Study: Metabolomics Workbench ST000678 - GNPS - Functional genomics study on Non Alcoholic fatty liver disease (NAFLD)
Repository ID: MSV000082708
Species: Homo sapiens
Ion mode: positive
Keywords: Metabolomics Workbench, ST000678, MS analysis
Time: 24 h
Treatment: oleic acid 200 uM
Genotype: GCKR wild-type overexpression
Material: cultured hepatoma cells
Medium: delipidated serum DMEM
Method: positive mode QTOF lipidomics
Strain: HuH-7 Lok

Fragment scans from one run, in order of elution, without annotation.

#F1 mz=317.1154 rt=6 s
317.115 100
256.965 82
282.251 12
257.976 10
98.977 8
214.947 6
299.206 5
201.113 4
300.248 4
282.173 4
282.194 4
59.063 4
196.967 3
299.155 3
298.941 3
258.253 3
235.098 3
88.113 3
300.152 2
300.121 2

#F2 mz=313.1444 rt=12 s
149.018 100
91.051 90
205.079 34
239.063 5
296.190 3
271.928 3

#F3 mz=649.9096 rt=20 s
645.636 100
133.081 81
645.886 71
177.106 70
89.058 46
221.131 36
199.117 22
265.155 18
641.372 16
175.087 15
124.076 14
644.024 13
641.633 12
243.143 11
648.321 11
397.225 10
155.094 10
309.172 10
644.352 9
102.064 8
117.085 8
131.064 8
645.376 8

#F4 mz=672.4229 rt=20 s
663.895 100
133.085 48
177.111 35
655.377 35
668.167 30
667.916 24
89.060 24
221.137 12
309.190 8
397.242 7
371.228 7
243.153 7
265.162 7
155.099 6
199.124 6
331.170 6
419.234 6
664.395 6
131.068 5
283.175 5
668.413 5
87.045 5
670.279 5
503.301 5
655.322 5
175.097 5
415.257 5
591.352 5
577.086 5
239.150 4
327.203 4
326.219 4
670.026 4
635.389 4
353.235 4

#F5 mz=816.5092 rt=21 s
816.504 100
496.589 17
549.593 12
494.596 11
602.592 11
604.679 9
445.656 9
710.594 7
604.585 6
811.168 5
657.592 5
551.668 5
708.597 5
655.594 5
763.627 5
604.654 4
551.639 4
810.821 4
604.604 4
711.073 3
811.051 3
492.596 3
498.594 3
763.691 3
551.573 3
498.572 3
548.706 3
631.548 3
444.686 3
763.595 2
89.060 2
441.680 2
133.086 2
392.651 2
177.111 2
603.694 2

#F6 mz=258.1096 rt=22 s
258.108 100
176.007 52
104.107 32
124.999 14
199.018 11
86.098 11
176.051 8
142.059 6
174.127 6
160.035 6
166.063 5
181.961 5
114.891 5
184.072 3
199.030 3
98.985 3
177.131 3
125.014 2
60.081 2
184.079 2
93.955 2
241.213 2
197.965 2

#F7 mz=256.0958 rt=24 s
256.098 100
197.023 24
239.147 19
181.961 9
180.003 9
238.180 6
163.074 5
112.895 5
114.897 3
105.032 3
195.978 2
95.089 2
182.001 2
158.034 2
197.977 2
193.113 2
165.061 2
136.938 1
196.140 1
193.161 1
182.012 1
182.060 1
169.164 1
151.053 1
210.175 1
210.192 1
89.060 1
182.091 1
178.059 1
156.041 1
133.102 1

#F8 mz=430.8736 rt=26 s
234.916 100
332.894 91
136.939 72
430.875 26
168.950 3

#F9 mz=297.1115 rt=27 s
150.026 100
149.022 89
133.063 49
206.091 30
280.162 26
279.158 19
279.240 19
205.086 19
116.893 17
214.967 17
114.893 15
209.058 12
222.987 12
135.078 10
280.184 9
256.002 9
138.942 9
180.140 9
223.017 8
112.895 8
279.123 7
279.209 7
261.182 7
239.116 7
252.864 6
105.070 5
196.140 5
237.105 4
219.137 4
179.110 4
176.003 4
280.124 4
262.131 3
136.082 3
59.062 3
123.081 3

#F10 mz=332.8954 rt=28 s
136.940 100
234.916 90
332.892 37

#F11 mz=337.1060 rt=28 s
337.108 100
59.061 7
236.918 4
255.102 4
138.938 4
238.918 3
254.918 3
136.940 3
319.222 3
277.122 2
178.881 2
255.021 2
301.193 2
112.896 2
238.996 2
239.130 2
277.146 2
140.935 2
254.079 1
255.064 1
114.896 1
96.926 1
136.980 1
277.087 1
176.869 1
260.756 1
246.954 1
237.979 1
209.111 1
320.202 1
319.200 1
279.104 1
277.184 1
262.916 1
255.155 1
254.163 1

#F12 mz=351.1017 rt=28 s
351.104 100
334.223 2
333.206 2
253.112 1
208.072 1
197.126 1
252.920 1
253.129 1
127.084 1
112.893 1
136.936 1
138.939 1
290.927 1
269.075 1
253.092 1
269.119 1
217.157 1
291.096 1
269.037 1
268.148 1
251.046 1
245.957 1
237.988 1
230.116 1
213.064 1
315.006 1
